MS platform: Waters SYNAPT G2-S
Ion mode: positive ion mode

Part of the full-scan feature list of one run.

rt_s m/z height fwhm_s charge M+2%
26 232.985 2.1e2 16 - -
34 171.149 1.2e3 41 - -
46 124.087 2.9e3 17 - -
46 123.055 2.7e3 12 - -
46 332.095 2.7e3 24 - -
46 187.058 2.3e3 12 - -
46 129.066 1.5e3 29 - -
46 114.091 1.0e3 17 - -
51 322.038 2.4e3 17 - -
51 209.056 2.2e3 13 - -
51 142.949 1.5e3 29 - -
51 219.047 1.5e3 17 - -
51 191.044 1.4e3 20 - -
51 330.056 1.3e3 25 - -
51 261.988 1.1e3 28 - -
51 127.050 9.7e2 33 - -
54 314.084 3.3e3 24 - -
54 415.964 3.3e3 17 - -
54 124.076 2.8e3 28 - -
54 346.123 2.2e3 12 - -
54 112.039 2.1e3 15 - -
54 354.128 1.9e3 15 - -
54 364.062 1.3e3 20 - -
54 241.080 1.1e3 20 - -
54 453.125 8.2e2 17 - -
54 363.028 6.9e2 32 - -
59 124.050 3.5e3 15 - -
59 313.063 3.3e3 15 - -
59 149.022 3.2e3 28 - -
59 353.083 3.2e3 15 - -
59 135.055 3.1e3 15 - -
59 158.093 2.4e3 20 - -
59 230.138 1.8e3 24 - -
59 261.094 1.3e3 28 - -
59 228.085 1.3e3 28 - -
59 369.060 8.2e2 17 - -
63 185.103 3.2e3 28 - -
63 366.041 2.7e3 24 - -
63 122.026 2.1e3 28 - -
63 197.006 2.0e3 15 - -
63 235.080 1.8e3 25 - -
63 128.071 1.5e3 32 - -
63 313.082 1.5e3 24 - -
63 288.087 1.4e3 15 - -
63 227.139 1.2e3 15 - -
63 173.961 7.3e2 37 - -
66 213.123 3.5e3 28 - -
66 204.063 3.3e3 24 - -
66 230.102 3.3e3 20 - -
66 269.110 3.0e3 15 - -
66 224.067 2.9e3 20 - -
66 184.097 2.4e3 20 - -
66 238.093 2.1e3 12 - -
66 194.081 2.0e3 15 - -
66 269.160 1.8e3 20 - -
66 245.098 1.7e3 20 - -
66 256.093 1.7e3 20 - -
66 172.097 1.6e3 28 - -
66 241.092 1.5e3 15 - -
66 188.128 1.1e3 28 - -
66 226.108 1.0e3 17 - -
66 142.123 1.0e3 17 - -
66 250.073 8.4e2 28 - -
66 134.025 7.6e2 15 - -
66 156.102 6.0e2 32 - -
71 274.103 3.4e3 20 - -
71 181.097 3.4e3 23 - -
71 202.053 3.0e3 25 - -
71 267.077 2.6e3 21 - -
71 143.034 2.6e3 17 - -
71 288.121 2.3e3 49 - -
71 222.038 2.3e3 17 - -
71 213.086 2.0e3 28 - -
71 229.032 1.8e3 37 - -
71 366.176 1.7e3 28 - -
71 310.100 1.7e3 23 - -
71 406.095 1.6e3 32 - -
71 163.086 1.5e3 20 - -
71 281.074 1.5e3 20 - -
71 339.092 1.4e3 23 - -
71 182.044 1.4e3 25 - -
71 152.058 1.3e3 25 - -
71 263.076 1.3e3 25 - -
71 356.170 1.2e3 23 - -
71 230.046 1.1e3 25 - -
71 311.122 1.0e3 20 - -
71 170.118 8.6e2 23 - -
71 199.081 6.9e2 20 - -
71 176.033 6.7e2 25 - -
71 256.028 6.6e2 33 - -
71 182.117 6.0e2 37 - -
71 111.044 4.8e2 20 - -
75 125.023 3.3e3 17 - -
75 253.116 3.1e3 21 - -
75 169.098 2.4e3 37 - -
75 137.023 2.3e3 17 - -
75 300.051 2.0e3 17 - -
75 234.037 1.9e3 17 - -
75 164.107 1.9e3 13 - -
75 153.054 1.9e3 25 - -
75 167.082 1.5e3 32 - -
75 253.077 1.4e3 40 - -
75 395.081 9.8e2 28 - -
75 413.265 9.8e2 40 - -
75 274.165 9.6e2 20 - -
75 242.101 9.5e2 32 - -
75 309.083 7.0e2 44 - -
79 196.059 2.5e3 32 - -
79 136.931 2.4e3 45 - -
79 185.092 2.2e3 16 - -
79 238.959 2.0e3 20 - -
79 257.034 1.7e3 20 - -
79 301.054 1.3e3 28 - -
79 301.076 1.1e3 28 - -
79 172.039 9.0e2 28 - -
79 269.057 8.4e2 16 - -
79 164.930 7.2e2 20 - -
79 310.129 7.1e2 16 - -
79 424.084 5.9e2 20 - -
83 199.058 3.0e3 20 - -
83 108.044 2.5e3 20 - -
83 230.113 2.3e3 44 - -
83 237.086 1.9e3 25 - -
83 359.036 1.8e3 13 - -
83 234.085 1.6e3 16 - -
83 278.006 1.3e3 25 - -
83 193.047 8.8e2 16 - -
83 227.053 7.5e2 28 - -
83 144.992 6.9e2 23 - -
83 241.031 6.9e2 25 - -
83 234.964 4.6e2 20 - -
83 193.930 4.0e2 20 - -
88 251.137 3.3e3 16 - -
88 140.082 3.2e3 20 - -
88 244.061 3.1e3 20 - -
88 139.003 2.7e3 20 - -
88 159.065 1.8e3 28 - -
88 186.056 1.7e3 15 - -
88 283.078 1.4e3 23 - -
88 453.100 5.6e2 15 - -
91 212.103 2.2e3 17 - -
91 273.059 2.1e3 45 - -
91 195.912 1.0e3 20 - -
94 155.082 3.0e3 12 - -
94 140.036 1.9e3 17 - -
94 137.987 1.4e3 32 - -
99 207.024 1.7e3 20 - -
99 113.964 1.4e3 40 - -
103 156.064 2.6e3 17 - -
108 164.071 3.4e3 33 - -
108 213.087 2.8e3 17 - -
108 303.070 2.4e3 12 - -
108 270.095 2.0e3 17 - -
111 194.118 3.1e3 24 - -
111 100.076 2.9e3 21 - -
111 240.123 2.7e3 38 - -
111 234.077 2.3e3 21 - -
111 382.113 2.0e3 17 - -
111 193.097 1.9e3 33 - -
116 276.124 3.2e3 34 - -
116 222.076 3.2e3 42 - -
116 257.099 3.1e3 26 - -
116 178.087 2.8e3 34 - -
116 222.112 2.8e3 21 - -
116 299.108 2.7e3 26 - -
116 225.124 2.2e3 16 - -
116 241.118 2.2e3 29 - -
116 426.142 2.1e3 26 - -
116 168.102 1.3e3 30 - -
120 227.139 3.5e3 26 - -
120 253.116 3.3e3 34 - -
120 413.104 2.4e3 29 - -
120 223.059 2.4e3 29 - -
120 196.060 2.2e3 33 - -
120 121.065 2.2e3 79 - -
120 187.109 2.2e3 24 - -
120 145.062 2.0e3 34 - -
120 252.123 1.8e3 21 - -
120 148.060 1.6e3 38 - -
124 371.094 3.2e3 29 - -
124 409.109 2.7e3 26 - -
124 145.102 2.1e3 84 - -
124 133.065 1.6e3 71 - -
124 410.107 1.5e3 29 - -
129 193.049 3.0e3 42 - -
129 167.106 2.4e3 67 - -
132 168.080 2.1e3 29 - -
132 128.062 1.2e3 67 - -
141 326.196 2.5e3 33 - -
146 103.055 2.5e3 21 - -
149 189.091 3.1e3 70 - -
149 405.172 3.0e3 21 - -
149 161.096 2.7e3 67 - -
149 163.075 2.7e3 87 - -
149 469.202 2.6e3 46 - -
149 479.151 2.3e3 21 - -
149 207.138 1.8e3 46 - -
149 419.094 1.5e3 49 - -
149 369.115 1.5e3 36 - -
149 433.108 1.4e3 25 - -
153 279.084 3.4e3 21 - -
153 329.215 2.8e3 46 - -
153 135.081 2.8e3 51 - -
153 195.100 2.2e3 21 - -
153 429.172 2.1e3 107 - -
153 415.157 2.1e3 21 - -
153 283.151 2.0e3 21 - -
153 318.127 1.6e3 49 - -
153 295.115 1.4e3 16 - -
153 263.126 8.3e2 65 - -
158 281.136 3.2e3 33 - -
158 196.075 3.1e3 29 - -
158 355.100 2.9e3 16 - -
158 235.095 2.8e3 41 - -
158 107.086 2.2e3 33 - -
158 131.086 2.1e3 80 - -
158 273.114 2.0e3 33 - -
158 298.071 1.7e3 21 - -
158 443.188 1.6e3 41 - -
158 453.171 1.5e3 73 - -
158 249.146 1.1e3 29 - -
161 207.064 3.5e3 29 - -
161 183.101 3.3e3 29 - -
161 165.091 3.0e3 66 - -
161 262.107 2.4e3 33 - -
161 421.146 2.4e3 21 - -
161 399.162 2.2e3 21 - -
161 235.052 2.1e3 29 - -
161 441.139 1.9e3 53 - -
161 465.171 1.5e3 46 - -
161 323.144 1.3e3 24 - -
161 175.112 1.3e3 73 - -
161 205.122 1.3e3 37 - -
161 451.158 1.2e3 58 - -
170 275.083 3.4e3 21 - -
170 276.125 1.0e3 25 - -
175 427.192 3.2e3 36 - -
175 111.081 1.9e3 44 - -
175 238.107 1.7e3 37 - -
178 343.136 2.3e3 42 - -
178 405.114 1.9e3 65 - -
178 224.096 1.7e3 41 - -
178 151.112 1.2e3 51 - -
178 141.018 8.8e2 57 - -
182 469.166 3.3e3 37 - -
182 123.081 2.7e3 36 - -
182 217.123 1.4e3 63 - -
182 143.085 8.5e2 41 - -
187 244.095 2.5e3 25 - -
187 287.126 2.4e3 29 - -
187 353.120 1.5e3 44 - -
187 306.134 1.2e3 32 - -
187 411.163 1.0e3 25 - -
187 330.134 1.0e3 29 - -
187 134.060 8.7e2 41 - -
190 269.149 3.0e3 20 - -
190 118.086 2.1e3 449 - -
190 229.121 2.0e3 49 - -
190 193.050 1.1e3 45 - -
190 261.111 1.1e3 78 - -
190 313.162 1.0e3 49 - -
190 173.096 9.0e2 49 - -
190 274.098 7.1e2 32 - -
195 431.055 3.5e3 25 - -
195 337.163 1.7e3 49 - -
195 203.106 9.6e2 22 - -
199 297.166 2.2e3 34 - -
199 132.081 1.6e3 29 - -
199 221.154 1.0e3 22 - -
199 273.167 9.5e2 17 - -
204 449.177 1.9e3 20 - -
204 259.095 1.8e3 20 - -
204 233.153 1.7e3 15 - -
204 201.163 1.1e3 29 - -
204 414.268 6.2e2 52 - -
207 314.099 3.3e3 15 - -
207 371.166 2.0e3 41 - -
207 243.061 1.7e3 37 - -
207 107.049 1.5e3 37 - -
207 295.188 1.2e3 29 - -
211 447.196 3.0e3 34 - -
211 189.045 3.0e3 15 - -
211 348.134 2.9e3 15 - -
211 304.158 2.0e3 24 - -
211 265.143 1.2e3 25 - -
216 386.150 2.6e3 17 - -
216 391.099 2.2e3 25 - -
216 263.084 1.6e3 45 - -
216 285.131 1.5e3 24 - -
216 129.069 9.0e2 33 - -
216 271.087 5.5e2 42 - -
219 326.196 3.3e3 29 - -
219 133.101 3.0e3 17 - -
219 195.138 5.7e2 37 - -
224 163.112 3.3e3 17 - -
224 211.131 3.3e3 20 - -
224 379.099 2.6e3 20 - -
224 121.101 2.5e3 25 - -
224 165.055 2.4e3 17 - -
224 173.079 2.3e3 29 - -
224 294.133 1.9e3 22 - -
224 305.097 1.7e3 17 - -
224 279.121 1.5e3 24 - -
224 229.081 1.4e3 24 - -
224 181.123 1.0e3 22 - -
227 189.091 2.7e3 20 - -
227 177.091 9.6e2 15 - -
227 195.101 9.3e2 32 - -
227 211.061 8.4e2 20 - -
227 181.933 7.4e2 40 - -
227 289.152 4.8e2 15 - -
232 423.129 2.2e3 45 - -
232 173.132 9.9e2 62 - -
232 304.109 8.8e2 50 - -
236 423.125 2.2e3 37 - -
236 201.956 1.2e3 91 - -
236 235.093 1.1e3 17 - -
236 355.173 1.0e3 20 - -
236 192.949 7.6e2 20 - -
239 361.138 2.4e3 29 - -
239 247.095 1.4e3 15 - -
239 523.251 1.3e3 32 - -
239 144.992 9.1e2 158 - -
244 471.182 3.0e3 17 - -
244 271.151 2.3e3 37 - -
244 463.121 4.9e2 36 - -
248 317.069 3.5e3 25 - -
248 397.145 3.1e3 32 - -
248 182.058 2.8e3 25 - -
248 233.076 2.3e3 29 - -
248 151.075 2.1e3 29 - -
248 244.094 1.9e3 29 - -
248 139.006 1.6e3 17 - -
248 221.116 1.1e3 49 - -
248 217.159 7.8e2 29 - -
252 231.057 3.1e3 25 - -
252 413.140 2.8e3 29 - -
252 294.171 9.6e2 24 - -
256 231.138 3.3e3 20 - -
256 118.065 2.9e3 17 - -
256 223.132 2.6e3 29 - -
256 123.081 2.6e3 32 - -
256 163.112 2.2e3 29 - -
256 219.138 2.2e3 25 - -
256 159.117 2.1e3 37 - -
256 337.162 1.9e3 12 - -
256 313.156 1.8e3 40 - -
256 143.086 1.5e3 45 - -
256 171.080 1.4e3 37 - -
256 159.029 1.1e3 40 - -
256 189.128 1.0e3 50 - -
256 207.137 7.5e2 62 - -
256 153.068 7.4e2 64 - -
256 145.065 6.0e2 65 - -
256 486.228 5.8e2 32 - -
261 355.172 3.5e3 24 - -
261 469.203 3.3e3 20 - -
261 177.127 2.8e3 32 - -
261 354.227 2.6e3 12 - -
261 455.185 2.3e3 15 - -
261 269.105 1.5e3 24 - -
261 219.101 1.4e3 40 - -
261 132.081 1.4e3 29 - -
264 449.140 3.2e3 29 - -
264 233.152 1.7e3 17 - -
264 339.175 1.0e3 28 - -
264 261.110 6.8e2 20 - -
268 301.162 3.2e3 20 - -
268 203.070 2.2e3 20 - -
268 135.080 2.0e3 15 - -
273 231.136 3.4e3 17 - -
273 211.132 3.4e3 20 - -
273 175.112 3.4e3 17 - -
273 157.101 1.9e3 25 - -
273 467.186 1.3e3 45 - -
273 123.117 1.1e3 13 - -
276 281.172 1.8e3 23 - -
276 223.169 1.6e3 23 - -
276 148.112 7.0e2 74 - -
276 192.922 5.9e2 76 - -
276 173.078 5.6e2 25 - -
276 187.126 4.0e2 73 - -
276 261.131 2.9e2 56 - -
281 303.195 2.6e3 13 - -
281 273.109 1.7e3 28 - -
281 147.080 1.0e3 28 - -
281 125.986 1.0e3 191 - -
281 309.936 5.4e2 73 - -
281 177.091 5.3e2 44 - -
281 308.070 4.6e2 40 - -
284 233.152 2.1e3 20 - -
284 229.086 1.8e3 20 - -
284 486.232 1.3e3 17 - -
284 286.921 7.2e2 69 - -
284 269.910 7.0e2 65 - -
284 237.934 5.3e2 76 - -
289 452.192 1.7e3 23 - -
289 208.944 1.6e3 118 - -
289 458.206 1.2e3 25 - -
289 136.931 1.0e3 146 - -
